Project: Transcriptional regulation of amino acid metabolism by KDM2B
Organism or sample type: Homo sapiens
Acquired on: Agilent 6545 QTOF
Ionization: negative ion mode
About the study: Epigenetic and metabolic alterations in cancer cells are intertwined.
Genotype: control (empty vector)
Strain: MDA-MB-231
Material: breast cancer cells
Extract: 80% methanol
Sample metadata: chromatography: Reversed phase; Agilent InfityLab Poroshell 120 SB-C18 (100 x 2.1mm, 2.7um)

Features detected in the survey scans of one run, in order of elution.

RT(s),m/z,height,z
117,241.010,4.4e4,-
117,678.996,4.1e4,-
117,172.041,3.5e4,-
117,543.966,3.4e4,-
117,111.007,1.6e5,-
117,207.031,1.4e5,-
117,161.025,1.4e5,-
117,93.006,9.0e4,-
117,201.801,8.7e4,-
117,377.037,7.8e4,-
117,209.003,4.7e4,-
117,161.989,4.5e4,-
117,193.815,3.6e4,-
118,292.871,2.0e5,-
118,197.025,1.4e5,-
118,85.028,1.4e5,-
118,115.039,9.5e4,-
118,186.997,8.7e4,-
118,425.086,8.4e4,-
118,211.996,7.0e4,-
118,255.082,4.5e4,-
118,126.935,4.5e4,-
118,167.055,4.3e4,-
118,272.958,3.5e4,-
118,273.965,1.0e5,-
118,929.084,4.2e4,-
118,490.494,3.7e4,-
119,144.034,8.6e4,-
119,311.086,6.6e4,-
119,867.163,5.0e4,-
119,289.058,4.1e4,-
119,600.032,3.9e4,-
119,410.087,3.7e4,-
119,376.082,3.5e4,-
119,520.066,1.2e5,-
119,275.088,8.5e4,-
119,446.064,5.1e4,-
119,593.135,3.9e4,-
119,580.031,3.4e4,-
120,102.955,2.9e5,-
120,249.055,1.9e5,-
120,92.926,1.8e5,-
120,142.995,1.8e5,-
120,157.011,1.4e5,-
120,154.927,1.3e5,-
120,295.093,1.1e5,-
120,321.076,4.2e4,-
120,244.063,3.6e4,-
121,368.059,1.6e5,1
121,258.182,1.6e5,-
121,164.956,1.3e5,-
121,245.078,7.8e4,-
121,180.899,6.7e4,-
121,485.102,5.7e4,-
121,604.906,4.1e4,-
121,400.079,4.0e4,-
121,522.987,3.9e4,-
122,285.107,7.9e4,-
122,253.096,6.8e4,-
122,315.096,4.8e4,-
122,148.042,3.8e4,-
122,655.109,1.4e5,1
122,267.997,4.7e4,-
122,589.531,4.5e4,-
122,104.034,4.0e4,-
123,307.080,1.5e5,-
123,649.100,1.1e5,1
123,864.643,1.1e5,2
123,665.064,1.1e5,1
123,928.211,7.9e4,2
123,731.103,7.7e4,-
123,600.171,7.7e4,-
123,174.045,7.5e4,-
123,569.558,6.8e4,-
123,338.066,2.9e5,-
123,709.121,2.9e5,1
123,917.221,2.2e5,2
123,102.054,2.1e5,-
123,322.072,1.8e5,-
123,100.075,9.0e4,-
123,354.062,8.8e4,-
123,278.026,8.4e4,-
123,558.567,6.9e4,2
123,822.191,6.6e4,1
123,304.061,5.7e4,-
123,585.023,5.2e4,2
123,1011.754,4.5e4,-
123,627.141,4.5e4,-
123,219.031,4.1e4,-
123,366.000,4.1e4,-
123,565.140,3.7e4,-
123,844.172,3.5e4,-
123,126.055,3.4e4,-
124,292.048,2.2e5,1
124,224.032,7.4e4,-
124,214.052,6.6e4,-
124,291.052,6.3e4,-
124,272.009,5.3e4,-
124,717.036,4.1e4,-
124,203.103,3.9e4,-
124,948.432,3.6e4,-
124,789.090,3.6e4,-
124,1118.138,3.5e4,-
125,210.038,3.0e5,1
125,397.092,1.5e5,-
125,287.981,1.0e5,-
125,308.016,1.0e5,-
125,421.084,7.1e4,-
125,277.086,6.8e4,-
125,529.123,4.0e4,-
126,340.058,7.7e4,-
126,182.991,4.7e4,-
126,432.125,3.3e5,1
126,391.113,1.6e5,-
126,147.029,1.4e5,-
126,341.039,6.8e4,-
126,310.024,5.4e4,-
127,424.137,2.3e5,1
127,262.057,1.8e5,1
127,111.019,1.4e5,-
127,278.043,1.2e5,-
127,150.055,1.2e5,-
127,300.025,1.1e5,-
127,264.028,8.9e4,-
127,357.055,8.7e4,-
127,325.997,8.4e4,-
127,299.037,8.1e4,-
127,131.034,7.2e4,-
127,316.042,7.0e4,-
127,228.087,6.4e4,-
127,531.108,4.8e4,-
127,331.044,4.8e4,-
127,451.110,4.7e4,-
127,253.999,3.9e4,-
128,212.056,1.5e5,-
128,230.066,6.0e4,-
128,265.050,6.0e4,-
128,572.118,5.9e4,1
128,461.066,4.7e4,-
128,418.041,3.0e5,1
128,110.023,2.1e5,-
128,346.058,1.5e5,1
128,205.035,1.3e5,-
128,523.118,7.7e4,-
128,545.099,6.0e4,1
128,328.047,5.6e4,-
128,420.096,3.8e4,-
128,345.063,3.7e4,-
128,555.056,3.7e4,-
129,663.114,2.2e5,1
129,584.140,1.7e5,-
129,404.065,1.0e5,-
129,358.019,1.0e5,-
129,440.023,9.5e4,-
129,378.022,7.2e4,-
129,400.003,6.4e4,-
129,410.032,6.1e4,-
129,457.101,5.8e4,-
129,419.987,5.5e4,-
129,284.041,5.1e4,-
129,498.006,4.7e4,-
129,827.059,4.4e4,-
129,685.098,3.8e4,-
130,99.007,2.7e5,-
130,252.098,1.8e5,1
130,247.039,7.1e4,-
130,187.108,4.0e4,-
130,282.005,3.8e4,-
131,185.006,2.3e5,-
131,294.058,8.8e4,-
131,216.944,3.5e4,-
131,94.994,1.1e5,-
131,335.065,6.1e4,-
131,459.592,3.7e4,-
132,286.054,8.5e4,-
132,259.005,6.5e4,-
132,279.858,6.4e4,-
132,277.861,6.0e4,-
132,258.146,5.7e4,-
132,276.026,5.1e4,-
133,246.017,2.3e5,-
133,261.028,6.6e4,-
133,308.849,4.1e4,-
133,285.072,3.0e5,-
133,325.065,2.8e5,1
133,245.114,1.7e5,1
133,401.060,7.5e4,-
133,361.042,4.5e4,-
133,585.143,4.0e4,1
133,678.097,3.9e4,1
133,272.872,3.5e4,-
134,193.815,6.6e4,-
134,206.048,5.5e4,-
134,403.129,5.4e4,-
135,174.955,2.7e5,-
135,201.801,1.3e5,-
135,94.924,1.2e5,-
135,178.016,9.6e4,-
135,154.927,9.5e4,-
135,132.945,9.4e4,-
135,180.899,9.2e4,-
135,173.006,8.6e4,-
135,205.839,7.6e4,-
135,453.067,6.8e4,1
135,136.908,3.6e4,-
135,223.848,3.4e4,-
136,190.928,3.0e5,-
136,198.935,8.3e4,-
136,207.836,7.6e4,-
136,213.889,5.5e4,-
136,106.021,5.3e4,-
136,231.134,4.7e4,1
136,215.886,3.7e4,-
136,139.006,1.2e5,-
137,92.926,1.8e5,-
137,219.031,4.3e4,-
138,435.119,6.7e4,1
138,364.119,6.0e4,1
139,418.070,7.6e4,-
139,795.180,5.9e4,1
139,641.192,4.7e4,1
139,217.119,4.4e4,-
139,521.984,2.7e5,-
139,386.096,1.8e5,2
139,229.082,1.2e5,1
139,356.068,4.2e4,1
140,689.995,4.3e4,1
140,190.001,1.7e5,-
140,166.027,8.2e4,-
140,218.030,6.2e4,-
140,127.039,3.9e4,-
140,196.074,3.5e4,-
141,276.017,3.0e5,1
141,198.074,2.1e5,1
141,258.146,1.6e5,1
141,265.989,1.1e5,-
141,361.107,9.7e4,1
141,513.098,9.2e4,1
141,260.045,6.8e4,-
141,203.034,6.4e4,-
141,120.014,5.5e4,-
141,123.007,5.0e4,-
141,160.029,4.8e4,-
141,219.027,4.7e4,-
141,202.038,4.7e4,-
141,234.078,4.6e4,-
141,406.105,4.2e4,1
141,217.035,3.9e4,-
141,283.164,3.4e4,-
141,190.997,2.2e5,-
141,231.098,8.4e4,-
141,284.025,6.0e4,-
141,292.926,5.2e4,-
141,290.929,4.8e4,-
142,245.114,2.5e5,1
142,173.006,6.4e4,-
143,190.017,1.6e5,-
144,309.109,1.4e5,1
145,189.021,1.7e5,-
145,451.103,1.7e5,1
145,441.073,1.0e5,-
145,235.072,4.3e4,-
145,446.110,4.0e4,-
145,481.092,9.2e4,1
145,246.062,5.9e4,-
145,767.236,4.7e4,1
145,348.088,3.6e4,1
145,678.097,3.5e4,1
146,158.013,1.3e5,-
146,131.034,5.4e4,-
146,136.908,3.5e4,-
147,146.937,1.4e5,-
147,198.935,9.7e4,-
147,235.926,9.5e4,-
147,201.802,8.8e4,-
147,180.899,8.7e4,-
147,207.836,7.3e4,-
147,205.839,6.8e4,-
147,193.815,4.3e4,-
147,213.889,3.6e4,-
147,160.061,1.8e5,-
148,262.129,4.2e4,-
149,144.034,1.2e5,-
149,292.043,1.1e5,1
150,276.017,3.3e5,1
150,176.036,2.7e5,-
150,192.033,2.2e5,-
150,161.025,2.0e5,-
150,147.010,1.6e5,-
150,146.026,1.1e5,-
150,174.045,9.8e4,-
150,203.034,6.3e4,-
150,217.034,6.0e4,-
150,180.972,4.5e4,-
150,202.038,4.0e4,-
150,237.042,3.9e4,-
150,231.135,2.6e5,1
150,172.061,1.4e5,-
150,205.052,7.7e4,-
150,173.044,6.9e4,-
150,234.078,3.9e4,-
151,190.997,2.4e5,-
151,198.074,2.2e5,-
151,361.107,1.1e5,1
151,162.985,9.1e4,-
151,260.045,6.5e4,-
151,433.195,6.4e4,1
151,406.105,5.4e4,1
151,170.832,3.6e4,-
151,286.054,3.5e4,-
151,283.164,3.4e4,-
152,265.989,1.1e5,-
152,199.072,1.0e5,-
152,284.025,6.5e4,-
152,689.995,3.9e4,1
152,267.986,3.4e4,-
152,251.103,5.4e4,-
153,263.071,3.8e4,-
153,453.077,5.1e4,1
154,196.072,1.5e5,-
154,146.045,1.0e5,-
155,249.055,6.6e4,-
155,740.187,4.7e4,1
156,305.045,2.1e5,-
156,599.127,4.2e4,1
157,188.024,3.8e4,-
157,237.088,3.4e4,-
158,133.049,2.6e5,-
158,164.926,7.3e4,-
158,252.087,5.5e4,-
159,201.801,1.4e5,-
159,198.808,3.8e4,-
159,219.031,3.6e4,-
159,179.000,1.5e5,-
159,129.054,1.3e5,-
159,207.836,1.1e5,-
159,205.839,1.0e5,-
159,162.985,5.8e4,-
160,209.833,3.6e4,-
160,193.815,7.2e4,-
161,277.086,1.6e5,1
161,160.024,7.0e4,-
161,98.023,2.0e5,-
161,364.119,1.1e5,1
162,568.140,5.9e4,1
162,273.073,4.4e4,1
163,337.044,1.5e5,-
164,317.099,2.8e5,1
164,286.051,1.4e5,1
165,400.079,2.0e5,1
165,482.146,5.6e4,1
165,476.076,4.9e4,-
165,414.074,4.1e4,1
165,599.126,3.7e4,1
165,212.056,3.6e4,-
166,259.129,2.5e5,1
167,160.029,3.7e4,-
168,184.060,6.8e4,-
168,235.072,4.6e4,-
169,102.018,1.1e5,-
169,259.894,4.0e4,1
171,328.116,8.2e4,-
172,219.077,1.8e5,1
172,201.124,1.6e5,-
172,202.108,7.3e4,-
173,302.052,8.6e4,1
174,144.065,2.1e5,-
174,334.072,7.0e4,-
174,221.851,7.1e4,-
174,322.864,3.5e4,-
175,223.849,6.6e4,-
175,213.889,4.5e4,-
175,215.868,3.6e4,-
176,247.039,9.1e4,-
177,535.155,2.6e5,1
177,335.061,2.5e5,1
177,298.070,1.6e5,1
177,343.090,1.5e5,1
177,365.050,1.4e5,1
177,325.032,7.6e4,1
177,302.066,7.5e4,-
177,330.069,6.5e4,-
177,413.003,5.8e4,1
177,397.032,3.9e4,-
178,313.079,1.9e5,1
178,571.131,8.4e4,1
178,550.165,3.7e4,1
178,351.036,3.5e4,-
178,129.018,2.2e5,-
178,328.090,1.9e5,1
178,318.061,1.8e5,1
178,447.119,5.6e4,1
178,350.072,3.5e4,-
179,146.937,2.5e5,-
179,360.072,2.5e5,1
179,180.899,1.1e5,-
179,517.137,8.8e4,1
179,682.127,5.2e4,-
180,409.897,9.3e4,-
180,411.894,8.9e4,-
